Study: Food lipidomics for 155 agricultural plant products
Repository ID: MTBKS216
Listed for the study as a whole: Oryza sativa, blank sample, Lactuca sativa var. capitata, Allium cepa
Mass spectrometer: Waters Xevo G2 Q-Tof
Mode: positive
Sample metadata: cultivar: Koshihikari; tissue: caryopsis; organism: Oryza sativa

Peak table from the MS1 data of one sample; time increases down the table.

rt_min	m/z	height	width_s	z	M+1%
2.77	197.156	7.1e2	6	-	-
2.77	134.118	6.8e2	2	-	-
2.77	276.145	6.3e2	2	-	-
2.77	447.104	8.2e2	4	-	-
2.77	244.191	8.2e2	3	-	-
2.77	271.280	7.5e2	4	-	-
2.77	283.155	7.0e2	3	-	-
2.77	215.163	6.9e2	5	-	-
2.77	243.118	6.2e2	4	-	-
2.78	173.133	1.6e3	3	-	-
2.78	251.185	1.3e3	4	-	-
2.78	229.143	1.2e3	5	-	-
2.78	226.182	1.1e3	4	-	-
2.78	299.267	1.0e3	2	-	-
2.78	163.149	8.3e2	2	-	-
2.78	195.113	7.8e2	2	-	-
2.78	255.195	7.8e2	2	-	-
2.78	115.077	7.8e2	10	-	-
2.78	193.160	7.6e2	3	-	-
2.79	201.113	1.1e3	6	-	-
2.79	270.246	7.8e2	2	-	-
2.79	141.091	7.8e2	3	-	-
2.79	225.152	7.2e2	3	-	-
2.79	318.191	7.2e2	12	-	-
2.79	427.360	6.1e2	4	-	-
2.80	244.157	1.1e3	3	-	-
2.80	195.099	7.7e2	4	-	-
2.80	193.124	7.2e2	5	-	-
2.80	237.152	6.1e2	3	-	-
2.80	338.340	1.9e3	5	-	-
2.80	167.108	1.3e3	13	-	-
2.80	267.153	1.0e3	2	-	-
2.80	269.141	7.1e2	6	-	-
2.80	171.108	6.9e2	2	-	-
2.80	241.111	6.0e2	3	-	-
2.80	225.113	9.4e2	3	-	-
2.80	227.204	7.7e2	5	-	-
2.80	211.094	7.3e2	3	-	-
2.81	260.149	1.5e3	3	-	-
2.81	239.127	1.1e3	5	-	-
